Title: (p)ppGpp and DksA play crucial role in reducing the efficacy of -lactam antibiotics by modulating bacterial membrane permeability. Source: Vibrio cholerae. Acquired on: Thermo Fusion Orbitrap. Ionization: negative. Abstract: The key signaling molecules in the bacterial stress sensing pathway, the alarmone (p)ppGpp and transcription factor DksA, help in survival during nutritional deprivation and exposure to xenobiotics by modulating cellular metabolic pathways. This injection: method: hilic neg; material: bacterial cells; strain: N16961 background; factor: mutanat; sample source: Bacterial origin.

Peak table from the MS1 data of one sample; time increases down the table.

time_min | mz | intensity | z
6.46 | 312.869 | 1.1e4 | -
6.46 | 198.918 | 9.5e3 | -
6.46 | 252.039 | 8.6e3 | -
6.46 | 234.901 | 8.3e3 | -
6.46 | 650.847 | 7.7e3 | -
6.46 | 532.886 | 7.4e3 | -
6.46 | 506.766 | 7.3e3 | -
6.46 | 738.678 | 6.5e3 | -
6.46 | 151.040 | 6.2e3 | -
6.46 | 257.240 | 6.0e3 | -
6.46 | 684.748 | 5.9e3 | -
6.46 | 776.634 | 5.9e3 | -
6.49 | 368.835 | 5.8e4 | -
6.49 | 178.973 | 4.7e4 | -
6.49 | 466.812 | 3.1e4 | -
6.49 | 314.906 | 2.8e4 | -
6.49 | 352.862 | 2.5e4 | -
6.49 | 602.745 | 1.9e4 | -
6.49 | 488.794 | 1.7e4 | -
6.49 | 586.772 | 1.3e4 | -
6.49 | 640.702 | 1.3e4 | -
6.49 | 332.878 | 1.2e4 | -
6.49 | 196.945 | 1.1e4 | -
6.49 | 604.821 | 1.0e4 | -
6.49 | 463.037 | 9.3e3 | -
6.49 | 722.704 | 9.2e3 | -
6.49 | 350.825 | 9.1e3 | -
6.49 | 548.815 | 8.4e3 | -
6.49 | 802.754 | 7.2e3 | -
6.49 | 526.750 | 6.9e3 | -
6.49 | 470.885 | 6.7e3 | -
6.49 | 164.957 | 6.2e3 | -
6.49 | 542.724 | 6.1e3 | -
6.49 | 390.817 | 6.1e3 | -
6.49 | 568.844 | 6.0e3 | -
6.49 | 572.899 | 5.9e3 | -
6.49 | 452.914 | 5.8e3 | -
6.49 | 714.633 | 5.4e3 | -
6.49 | 163.040 | 5.1e3 | -
6.49 | 127.076 | 4.9e3 | -
6.49 | 270.877 | 4.8e3 | -
6.52 | 134.894 | 5.8e4 | -
6.52 | 318.131 | 3.9e4 | -
6.52 | 504.768 | 3.1e4 | -
6.52 | 136.892 | 2.2e4 | -
6.52 | 450.838 | 1.6e4 | -
6.52 | 474.922 | 1.3e4 | -
6.52 | 624.727 | 1.2e4 | -
6.52 | 468.888 | 1.2e4 | -
6.52 | 276.950 | 8.7e3 | -
6.52 | 166.051 | 7.8e3 | -
6.52 | 288.825 | 7.0e3 | -
6.52 | 375.275 | 6.6e3 | -
6.52 | 516.701 | 6.2e3 | -
6.52 | 122.033 | 5.6e3 | -
6.52 | 119.025 | 5.3e3 | -
6.52 | 222.968 | 5.3e3 | -
6.52 | 112.999 | 4.9e3 | -
6.52 | 130.051 | 4.8e3 | -
6.55 | 306.835 | 4.8e4 | -
6.55 | 172.899 | 2.5e4 | -
6.55 | 154.928 | 2.5e4 | -
6.55 | 290.861 | 2.4e4 | -
6.55 | 442.768 | 2.3e4 | -
6.55 | 426.794 | 1.8e4 | -
6.55 | 562.727 | 1.3e4 | -
6.55 | 578.701 | 1.2e4 | -
6.55 | 268.879 | 1.2e4 | -
6.55 | 406.791 | 1.2e4 | -
6.55 | 428.792 | 1.0e4 | -
6.55 | 364.794 | 9.9e3 | -
6.55 | 340.993 | 8.6e3 | -
6.55 | 140.986 | 7.7e3 | -
6.55 | 464.750 | 7.5e3 | -
6.55 | 156.925 | 7.4e3 | -
6.55 | 316.864 | 7.0e3 | -
6.55 | 610.855 | 6.6e3 | -
6.55 | 173.082 | 6.4e3 | -
6.55 | 279.233 | 5.7e3 | -
6.55 | 662.683 | 5.6e3 | -
6.55 | 518.698 | 5.5e3 | -
6.55 | 466.747 | 4.9e3 | -
6.58 | 250.133 | 4.5e4 | -
6.58 | 116.928 | 2.6e4 | -
6.58 | 404.812 | 2.0e4 | -
6.58 | 308.833 | 1.8e4 | -
6.58 | 382.765 | 1.5e4 | -
6.58 | 444.766 | 1.4e4 | -
6.58 | 380.768 | 1.4e4 | -
6.58 | 406.810 | 1.3e4 | -
6.58 | 344.791 | 1.1e4 | -
6.58 | 282.791 | 9.6e3 | -
6.58 | 292.859 | 9.0e3 | -
6.58 | 202.987 | 8.8e3 | -
6.58 | 266.817 | 8.4e3 | -
6.58 | 480.724 | 8.3e3 | -
6.58 | 512.878 | 7.6e3 | -
6.58 | 328.817 | 7.1e3 | -
6.58 | 185.155 | 5.9e3 | -
6.58 | 360.971 | 5.6e3 | -
6.58 | 78.919 | 5.3e3 | -
6.61 | 98.967 | 5.8e4 | -
6.61 | 388.838 | 1.6e4 | -
6.61 | 274.177 | 1.2e4 | -
6.61 | 366.791 | 8.3e3 | -
6.61 | 194.906 | 7.4e3 | -
6.61 | 191.108 | 6.9e3 | -
6.61 | 502.724 | 6.3e3 | -
6.61 | 418.724 | 6.1e3 | -
6.61 | 268.814 | 5.7e3 | -
6.61 | 244.835 | 5.6e3 | -
6.64 | 376.945 | 2.6e4 | -
6.64 | 178.843 | 1.3e4 | -
6.64 | 102.957 | 6.0e3 | -
6.64 | 223.082 | 5.5e3 | -
6.64 | 380.889 | 5.0e3 | -
6.67 | 737.072 | 2.8e4 | -
6.67 | 220.971 | 1.4e4 | -
6.67 | 647.145 | 1.1e4 | -
6.67 | 418.326 | 7.4e3 | -
6.67 | 274.141 | 7.0e3 | -
6.67 | 721.098 | 7.0e3 | -
6.67 | 202.960 | 5.3e3 | -
6.67 | 396.909 | 4.8e3 | -
6.70 | 661.160 | 6.0e4 | 1
6.70 | 161.045 | 5.8e4 | -
6.70 | 637.116 | 2.8e4 | 1
6.70 | 383.120 | 2.5e4 | -
6.70 | 699.116 | 2.5e4 | -
6.70 | 675.072 | 2.3e4 | -
6.70 | 425.130 | 1.9e4 | -
6.70 | 443.141 | 1.8e4 | -
6.70 | 221.067 | 1.6e4 | -
6.70 | 613.071 | 1.5e4 | -
6.70 | 645.186 | 1.3e4 | -
6.70 | 179.056 | 1.2e4 | -
6.70 | 615.068 | 1.1e4 | -
6.70 | 759.137 | 1.1e4 | -
6.70 | 735.093 | 1.0e4 | -
6.70 | 811.004 | 1.0e4 | -
6.70 | 577.095 | 9.9e3 | -
6.70 | 677.069 | 7.8e3 | -
6.70 | 239.017 | 6.2e3 | -
6.70 | 113.061 | 5.6e3 | -
6.70 | 270.003 | 5.0e3 | -
6.73 | 312.172 | 6.1e3 | -
6.73 | 119.947 | 5.6e3 | -
6.73 | 173.118 | 5.1e3 | -
6.73 | 141.056 | 5.1e3 | -
6.76 | 345.178 | 9.0e3 | -
6.76 | 165.041 | 8.7e3 | -
6.76 | 205.160 | 7.2e3 | -
6.76 | 141.092 | 6.4e3 | -
6.76 | 185.082 | 6.1e3 | -
6.76 | 366.856 | 5.9e3 | -
6.76 | 110.900 | 4.8e3 | -
6.79 | 108.902 | 5.6e4 | -
6.79 | 166.984 | 4.8e4 | -
6.79 | 110.899 | 4.0e4 | -
6.79 | 92.928 | 2.4e4 | -
6.79 | 135.921 | 1.0e4 | -
6.79 | 225.186 | 9.9e3 | -
6.79 | 117.056 | 8.0e3 | -
6.79 | 462.771 | 7.1e3 | -
6.79 | 213.186 | 7.1e3 | -
6.79 | 262.846 | 6.6e3 | -
6.79 | 478.745 | 6.2e3 | -
6.79 | 608.837 | 5.3e3 | -
6.79 | 80.917 | 5.2e3 | -
6.79 | 169.087 | 5.1e3 | -
6.79 | 360.932 | 4.8e3 | -
6.82 | 94.925 | 1.7e4 | -
6.82 | 174.992 | 1.4e4 | -
6.82 | 510.860 | 9.5e3 | -
6.82 | 143.915 | 9.4e3 | -
6.82 | 135.031 | 9.0e3 | -
6.82 | 464.768 | 7.8e3 | -
6.82 | 270.916 | 7.0e3 | -
6.82 | 372.865 | 6.6e3 | -
6.82 | 420.721 | 5.9e3 | -
6.82 | 93.009 | 5.6e3 | -
6.82 | 298.932 | 4.9e3 | -
6.82 | 127.015 | 4.8e3 | -
6.85 | 235.076 | 3.1e4 | -
6.85 | 118.969 | 2.2e4 | -
6.85 | 486.816 | 1.2e4 | -
6.85 | 390.836 | 9.9e3 | -
6.85 | 346.789 | 9.4e3 | -
6.85 | 284.788 | 8.4e3 | -
6.85 | 488.813 | 6.5e3 | -
6.85 | 368.893 | 6.5e3 | -
6.85 | 87.045 | 6.2e3 | -
6.85 | 256.882 | 6.2e3 | -
6.85 | 134.944 | 6.0e3 | -
6.85 | 167.983 | 5.9e3 | -
6.85 | 622.750 | 5.8e3 | -
6.85 | 242.985 | 5.2e3 | -
6.88 | 412.883 | 1.6e4 | -
6.88 | 199.134 | 9.3e3 | -
6.88 | 180.840 | 9.0e3 | -
6.88 | 99.009 | 8.1e3 | -
6.88 | 474.222 | 7.5e3 | -
6.88 | 112.896 | 6.9e3 | -
6.88 | 584.793 | 6.5e3 | -
6.88 | 524.772 | 6.4e3 | -
6.88 | 218.006 | 5.6e3 | -
6.88 | 560.748 | 4.8e3 | -
6.91 | 701.192 | 5.7e4 | -
6.91 | 227.044 | 3.3e4 | -
6.91 | 763.192 | 2.9e4 | -
6.91 | 823.213 | 2.6e4 | -
6.91 | 703.188 | 1.7e4 | -
6.91 | 325.021 | 1.2e4 | -
6.91 | 110.025 | 6.4e3 | -
6.91 | 158.912 | 6.2e3 | -
6.91 | 494.886 | 5.8e3 | -
6.91 | 97.041 | 4.8e3 | -
6.94 | 169.877 | 1.5e4 | -
6.94 | 150.002 | 1.1e4 | -
6.94 | 799.169 | 1.1e4 | -
6.94 | 300.977 | 1.0e4 | -
6.94 | 391.021 | 9.8e3 | -
6.94 | 137.035 | 9.4e3 | -
6.94 | 159.102 | 7.3e3 | -
6.94 | 330.815 | 6.6e3 | -
6.94 | 215.010 | 6.4e3 | -
6.94 | 160.911 | 6.3e3 | -
6.94 | 232.837 | 5.9e3 | -
6.94 | 112.040 | 5.4e3 | -
6.94 | 248.812 | 5.3e3 | -
6.94 | 155.071 | 5.2e3 | -
6.94 | 362.820 | 5.1e3 | -
6.94 | 162.940 | 4.9e3 | -
6.97 | 108.902 | 4.5e4 | -
6.97 | 99.006 | 2.2e4 | -
6.97 | 83.025 | 2.0e4 | -
6.97 | 254.885 | 1.7e4 | -
6.97 | 114.980 | 1.4e4 | -
6.97 | 159.965 | 1.0e4 | -
6.97 | 91.030 | 9.8e3 | -
6.97 | 246.814 | 9.5e3 | -
6.97 | 228.848 | 8.7e3 | -
6.97 | 269.249 | 8.7e3 | -
6.97 | 248.973 | 8.0e3 | -
6.97 | 125.036 | 7.9e3 | -
6.97 | 480.742 | 6.1e3 | -
6.97 | 143.991 | 6.0e3 | -
6.97 | 294.179 | 5.5e3 | -
6.97 | 432.873 | 4.8e3 | -
7.00 | 278.929 | 2.3e4 | -
7.00 | 176.843 | 1.5e4 | -
7.00 | 236.919 | 1.4e4 | -
7.00 | 106.041 | 1.2e4 | -
7.00 | 134.926 | 1.2e4 | -
7.00 | 502.790 | 1.1e4 | -
7.00 | 131.071 | 1.0e4 | -
7.00 | 247.049 | 1.0e4 | -
7.00 | 178.840 | 9.8e3 | -
7.00 | 334.896 | 9.5e3 | -
7.00 | 94.980 | 8.8e3 | -
7.00 | 124.040 | 8.6e3 | -
7.00 | 354.859 | 7.5e3 | -
7.00 | 310.851 | 7.5e3 | -
7.00 | 172.958 | 7.4e3 | -
7.00 | 103.040 | 6.4e3 | -
7.00 | 92.025 | 5.8e3 | -
7.00 | 230.022 | 5.7e3 | -
7.00 | 318.864 | 5.2e3 | -
7.03 | 270.859 | 3.8e4 | -
7.03 | 334.838 | 1.9e4 | -
7.03 | 167.877 | 1.6e4 | -
7.03 | 326.825 | 1.3e4 | -
7.03 | 272.856 | 1.2e4 | -
7.03 | 74.025 | 1.1e4 | -
7.03 | 424.802 | 9.6e3 | -
7.03 | 370.815 | 9.1e3 | -
7.03 | 118.041 | 7.3e3 | -
7.03 | 328.823 | 7.1e3 | -
7.03 | 600.767 | 7.1e3 | -
7.03 | 542.743 | 6.7e3 | -
7.03 | 408.771 | 6.6e3 | -
7.03 | 372.812 | 6.3e3 | -
7.03 | 171.066 | 6.1e3 | -
7.06 | 252.893 | 6.1e4 | -
7.06 | 827.268 | 5.5e4 | -
7.06 | 134.047 | 3.6e4 | -
7.06 | 394.860 | 3.3e4 | -
7.06 | 296.882 | 3.0e4 | -
7.06 | 160.949 | 2.3e4 | -
7.06 | 236.861 | 2.2e4 | -
7.06 | 432.815 | 2.1e4 | -
7.06 | 224.166 | 1.8e4 | -
7.06 | 370.833 | 1.7e4 | -
7.06 | 530.793 | 1.6e4 | -
7.06 | 116.959 | 1.6e4 | -
7.06 | 352.868 | 1.3e4 | -
7.06 | 254.891 | 1.1e4 | -
7.06 | 494.834 | 1.1e4 | -
7.08 | 350.870 | 4.0e4 | -
7.08 | 448.847 | 2.6e4 | -
7.08 | 492.837 | 2.5e4 | -
7.08 | 590.814 | 2.2e4 | -
7.08 | 546.824 | 1.7e4 | -
7.08 | 468.810 | 1.1e4 | -
7.08 | 282.886 | 1.1e4 | -
7.08 | 144.954 | 9.9e3 | -
7.08 | 726.747 | 9.3e3 | -
7.08 | 396.858 | 9.3e3 | -
7.08 | 314.980 | 8.2e3 | -
7.08 | 414.841 | 6.2e3 | -
7.08 | 626.809 | 5.5e3 | -
7.11 | 378.865 | 5.7e4 | -
7.11 | 280.888 | 4.9e4 | -
7.11 | 118.931 | 2.0e4 | -
7.11 | 386.865 | 1.8e4 | -
7.11 | 288.887 | 1.6e4 | -
7.11 | 566.787 | 1.4e4 | -
7.11 | 157.107 | 1.2e4 | -
7.11 | 592.812 | 1.0e4 | -
7.11 | 580.821 | 1.0e4 | -
7.11 | 370.851 | 8.1e3 | -
7.11 | 120.928 | 8.0e3 | -
7.11 | 353.210 | 5.8e3 | -
7.14 | 114.980 | 5.9e4 | -
7.14 | 356.941 | 5.5e4 | -
7.14 | 536.881 | 5.2e4 | -
7.14 | 324.914 | 5.1e4 | -
7.14 | 882.766 | 4.6e4 | -
7.14 | 426.878 | 4.4e4 | -
7.14 | 476.842 | 4.2e4 | -
7.14 | 384.867 | 4.1e4 | -
7.14 | 494.871 | 4.0e4 | -
7.14 | 606.864 | 3.9e4 | -
7.14 | 454.918 | 3.9e4 | -
7.14 | 674.794 | 3.8e4 | -
7.14 | 650.854 | 3.7e4 | -
7.14 | 330.898 | 3.6e4 | -
7.14 | 770.773 | 3.5e4 | -
7.14 | 298.917 | 3.4e4 | -
7.14 | 286.890 | 3.4e4 | -
7.14 | 482.844 | 3.0e4 | -
7.14 | 576.817 | 3.0e4 | -
7.14 | 590.850 | 2.9e4 | -
7.14 | 354.925 | 2.9e4 | -
7.14 | 552.876 | 2.9e4 | -
7.14 | 688.791 | 2.9e4 | -
7.14 | 422.891 | 2.8e4 | -
7.14 | 786.768 | 2.7e4 | -
7.14 | 772.771 | 2.6e4 | -
7.14 | 428.875 | 2.4e4 | -
7.14 | 412.908 | 2.3e4 | -
7.14 | 454.899 | 2.1e4 | -
7.14 | 484.842 | 2.1e4 | -
7.14 | 160.993 | 2.0e4 | -
7.14 | 526.834 | 2.0e4 | -
7.14 | 524.855 | 2.0e4 | -
7.14 | 634.840 | 2.0e4 | -
7.14 | 564.790 | 1.9e4 | -
7.14 | 314.931 | 1.9e4 | -
7.14 | 230.924 | 1.8e4 | -
7.14 | 478.839 | 1.8e4 | -
7.14 | 510.884 | 1.8e4 | -
7.14 | 592.830 | 1.7e4 | -
7.14 | 380.863 | 1.7e4 | -
7.14 | 662.767 | 1.7e4 | -
7.14 | 226.937 | 1.6e4 | -
7.14 | 536.863 | 1.6e4 | -
7.14 | 143.970 | 1.6e4 | -
7.14 | 438.886 | 1.6e4 | -
7.14 | 380.880 | 1.5e4 | -
7.14 | 690.789 | 1.5e4 | -
7.14 | 187.001 | 1.4e4 | -
7.14 | 314.885 | 1.4e4 | -
7.14 | 130.958 | 1.3e4 | -
7.14 | 256.947 | 1.3e4 | -
7.14 | 282.903 | 1.1e4 | -
7.14 | 772.752 | 1.0e4 | -
7.14 | 160.968 | 9.2e3 | -
7.14 | 264.961 | 7.7e3 | -
7.14 | 100.964 | 7.6e3 | -
7.17 | 156.469 | 4.3e4 | 2
7.17 | 157.516 | 4.2e4 | -
7.17 | 139.975 | 3.7e4 | -
7.17 | 157.010 | 2.2e4 | -
7.17 | 644.801 | 2.1e4 | -
7.17 | 212.957 | 1.8e4 | -
7.17 | 156.875 | 1.5e4 | -
7.17 | 478.857 | 1.4e4 | -
7.17 | 646.798 | 1.3e4 | -
7.17 | 97.977 | 1.2e4 | -
7.17 | 156.908 | 9.8e3 | -
7.17 | 142.954 | 5.3e3 | -
7.20 | 630.902 | 4.3e4 | -
7.23 | 598.955 | 3.7e4 | -
7.23 | 180.088 | 7.7e3 | -
7.26 | 227.005 | 5.5e4 | -
7.26 | 178.973 | 5.3e4 | -
7.26 | 404.998 | 4.5e4 | -
7.26 | 630.960 | 2.7e4 | -
7.26 | 102.957 | 2.7e4 | -
